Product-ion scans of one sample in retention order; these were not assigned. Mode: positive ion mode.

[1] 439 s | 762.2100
> 231.097 : 3%
> 241.244 : 3%
> 257.152 : 3%
> 305.195 : 15%
> 307.272 : 4%
> 309.222 : 22%
> 331.326 : 5%
> 333.222 : 19%
> 335.187 : 54%
> 337.390 : 10%
> 443.349 : 2%
> 467.281 : 3%
> 471.358 : 5%
> 473.245 : 6%
> 489.343 : 3%
> 491.473 : 11%
> 499.365 : 3%
> 509.319 : 3%
> 513.314 : 2%
> 563.343 : 5%
> 564.277 : 3%
> 565.476 : 22%
> 581.406 : 30%
> 582.353 : 13%
> 583.404 : 100%
> 709.531 : 3%
> 725.340 : 8%
> 726.193 : 2%
> 727.387 : 12%
> 742.541 : 4%
> 743.370 : 9%
> 744.421 : 5%
> 745.243 : 5%

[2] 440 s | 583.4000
> 187.069 : 4%
> 195.133 : 3%
> 215.215 : 6%
> 225.153 : 4%
> 227.232 : 4%
> 229.084 : 7%
> 243.230 : 4%
> 257.038 : 6%
> 309.349 : 16%
> 327.169 : 4%
> 333.058 : 5%
> 335.318 : 10%
> 337.242 : 4%
> 365.243 : 5%
> 367.284 : 4%
> 393.383 : 4%
> 395.378 : 4%
> 407.381 : 5%
> 409.394 : 4%
> 421.192 : 8%
> 433.413 : 5%
> 435.458 : 4%
> 439.325 : 5%
> 449.233 : 5%
> 463.561 : 3%
> 473.282 : 19%
> 490.536 : 7%
> 491.417 : 58%
> 499.235 : 4%
> 509.433 : 19%
> 513.378 : 4%
> 529.356 : 4%
> 541.485 : 4%
> 547.339 : 8%
> 564.376 : 11%
> 565.480 : 100%

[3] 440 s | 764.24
> 305.154 : 4%
> 306.260 : 2%
> 307.231 : 3%
> 309.206 : 23%
> 310.280 : 8%
> 311.231 : 2%
> 333.229 : 4%
> 335.231 : 58%
> 336.230 : 17%
> 337.262 : 9%
> 338.269 : 3%
> 473.298 : 3%
> 474.365 : 2%
> 491.455 : 10%
> 492.434 : 6%
> 509.372 : 3%
> 565.334 : 18%
> 566.392 : 17%
> 583.408 : 100%
> 584.405 : 75%
> 585.384 : 4%
> 727.271 : 15%
> 728.363 : 10%
> 744.495 : 10%
> 745.372 : 6%
> 746.350 : 4%
> 747.394 : 3%

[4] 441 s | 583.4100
> 213.188 : 8%
> 229.161 : 7%
> 231.212 : 6%
> 241.292 : 5%
> 251.202 : 5%
> 255.178 : 5%
> 279.077 : 5%
> 299.319 : 5%
> 309.325 : 12%
> 310.317 : 5%
> 317.245 : 5%
> 325.360 : 7%
> 333.302 : 7%
> 335.265 : 21%
> 336.384 : 5%
> 337.321 : 10%
> 339.249 : 6%
> 389.456 : 5%
> 393.287 : 5%
> 407.305 : 6%
> 431.330 : 5%
> 433.357 : 7%
> 473.366 : 35%
> 474.377 : 22%
> 485.251 : 5%
> 491.397 : 69%
> 492.417 : 43%
> 509.403 : 19%
> 510.352 : 11%
> 513.385 : 5%
> 527.630 : 5%
> 529.585 : 5%
> 547.630 : 5%
> 548.585 : 8%
> 565.435 : 100%
> 566.481 : 52%

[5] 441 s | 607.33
> 199.126 : 6%
> 239.240 : 10%
> 241.267 : 9%
> 253.171 : 7%
> 255.228 : 8%
> 265.251 : 7%
> 277.191 : 8%
> 319.214 : 6%
> 323.327 : 7%
> 329.142 : 6%
> 331.157 : 11%
> 333.187 : 17%
> 335.220 : 12%
> 391.282 : 7%
> 405.467 : 7%
> 445.308 : 9%
> 487.382 : 7%
> 497.331 : 29%
> 498.265 : 7%
> 499.325 : 7%
> 515.313 : 60%
> 517.451 : 6%
> 523.270 : 9%
> 533.379 : 26%
> 546.367 : 25%
> 547.261 : 50%
> 548.224 : 19%
> 551.425 : 15%
> 563.370 : 7%
> 571.363 : 10%
> 574.248 : 9%
> 575.292 : 8%
> 576.318 : 6%
> 579.365 : 9%
> 588.432 : 17%
> 589.383 : 100%

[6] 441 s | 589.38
> 237.235 : 10%
> 257.151 : 8%
> 259.148 : 8%
> 261.318 : 12%
> 265.126 : 7%
> 281.189 : 7%
> 319.186 : 7%
> 323.161 : 7%
> 331.259 : 18%
> 333.208 : 14%
> 335.281 : 14%
> 343.061 : 15%
> 345.239 : 11%
> 359.217 : 16%
> 361.281 : 9%
> 363.249 : 7%
> 389.395 : 11%
> 401.368 : 11%
> 403.295 : 11%
> 407.285 : 6%
> 417.281 : 8%
> 441.662 : 8%
> 468.700 : 7%
> 471.439 : 8%
> 473.393 : 15%
> 475.189 : 8%
> 497.373 : 93%
> 505.427 : 17%
> 507.365 : 7%
> 515.415 : 100%
> 529.326 : 8%
> 533.474 : 67%
> 547.474 : 18%
> 553.574 : 9%
> 570.408 : 6%
> 571.479 : 35%

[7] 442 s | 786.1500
> 239.219 : 3%
> 241.132 : 5%
> 255.215 : 2%
> 257.234 : 5%
> 259.129 : 3%
> 305.282 : 10%
> 331.189 : 15%
> 333.184 : 65%
> 335.228 : 8%
> 359.295 : 7%
> 495.291 : 3%
> 497.461 : 6%
> 515.445 : 9%
> 533.421 : 3%
> 537.421 : 2%
> 589.412 : 15%
> 607.430 : 100%
> 733.444 : 3%
> 750.760 : 2%
> 751.384 : 16%
> 769.349 : 4%

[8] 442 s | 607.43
> 211.056 : 8%
> 237.234 : 10%
> 239.122 : 25%
> 241.203 : 21%
> 253.212 : 12%
> 255.277 : 8%
> 257.197 : 17%
> 259.176 : 10%
> 265.131 : 9%
> 267.155 : 11%
> 293.284 : 12%
> 305.142 : 17%
> 317.238 : 8%
> 323.285 : 8%
> 331.215 : 29%
> 333.189 : 60%
> 335.282 : 29%
> 337.245 : 13%
> 347.325 : 9%
> 351.277 : 11%
> 389.352 : 12%
> 417.340 : 8%
> 431.245 : 11%
> 471.524 : 8%
> 479.365 : 11%
> 483.349 : 9%
> 497.373 : 31%
> 515.342 : 84%
> 523.391 : 11%
> 533.468 : 12%
> 537.495 : 9%
> 551.480 : 10%
> 565.515 : 12%
> 571.339 : 10%
> 579.446 : 10%
> 589.406 : 100%

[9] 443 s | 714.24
> 283.301 : 26%
> 285.154 : 2%
> 309.266 : 31%
> 517.331 : 100%
> 533.380 : 3%
> 534.822 : 45%
> 535.452 : 88%
> 579.398 : 4%
> 597.456 : 4%
> 661.497 : 2%
> 679.404 : 13%
> 695.332 : 10%
> 696.469 : 8%
> 697.187 : 6%

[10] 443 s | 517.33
> 175.041 : 7%
> 185.022 : 4%
> 217.201 : 10%
> 235.246 : 14%
> 241.066 : 4%
> 245.100 : 4%
> 247.125 : 7%
> 255.151 : 3%
> 257.253 : 6%
> 273.250 : 4%
> 277.125 : 4%
> 279.147 : 5%
> 283.139 : 4%
> 309.375 : 4%
> 311.271 : 3%
> 313.346 : 5%
> 319.361 : 5%
> 321.362 : 5%
> 329.368 : 6%
> 333.270 : 6%
> 335.339 : 4%
> 363.326 : 13%
> 373.192 : 7%
> 383.402 : 3%
> 403.448 : 4%
> 405.143 : 6%
> 407.116 : 4%
> 419.382 : 10%
> 421.364 : 6%
> 425.420 : 40%
> 431.346 : 6%
> 433.421 : 18%
> 443.456 : 98%
> 461.442 : 100%
> 475.415 : 4%
> 499.354 : 25%

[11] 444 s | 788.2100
> 239.230 : 3%
> 241.234 : 5%
> 243.242 : 3%
> 255.261 : 2%
> 257.187 : 5%
> 259.173 : 3%
> 305.189 : 11%
> 306.269 : 3%
> 329.252 : 2%
> 331.177 : 16%
> 332.297 : 12%
> 333.238 : 59%
> 334.329 : 33%
> 335.252 : 8%
> 336.204 : 5%
> 359.276 : 5%
> 360.227 : 4%
> 495.228 : 3%
> 496.340 : 3%
> 497.227 : 3%
> 498.432 : 3%
> 515.355 : 4%
> 516.495 : 8%
> 589.403 : 7%
> 590.424 : 18%
> 607.353 : 52%
> 608.371 : 100%
> 609.220 : 4%
> 751.345 : 12%
> 752.394 : 21%
> 769.230 : 11%
> 770.261 : 7%

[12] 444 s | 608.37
> 199.252 : 14%
> 215.128 : 14%
> 225.199 : 16%
> 239.163 : 17%
> 241.246 : 16%
> 242.164 : 13%
> 243.245 : 10%
> 248.941 : 11%
> 255.215 : 17%
> 258.806 : 19%
> 260.107 : 15%
> 262.754 : 12%
> 265.205 : 11%
> 267.194 : 14%
> 293.195 : 14%
> 331.225 : 37%
> 332.182 : 16%
> 333.263 : 47%
> 334.234 : 40%
> 335.290 : 19%
> 336.317 : 14%
> 337.394 : 12%
> 347.332 : 20%
> 359.361 : 13%
> 363.304 : 11%
> 391.408 : 10%
> 420.340 : 10%
> 441.451 : 13%
> 498.423 : 34%
> 515.389 : 45%
> 516.525 : 47%
> 523.401 : 18%
> 524.269 : 14%
> 534.401 : 50%
> 589.290 : 35%
> 590.493 : 100%

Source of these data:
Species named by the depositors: Uncultured marine microbial community
Mass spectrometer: LTQ
Extract: intact polar lipids
Method: positive ionization, LTQ
Setting: water column depth 140 m
Material: marine particulate organic matter
Dataset: Intact Polar Lipids from Marine Particulate Org Surface
MassIVE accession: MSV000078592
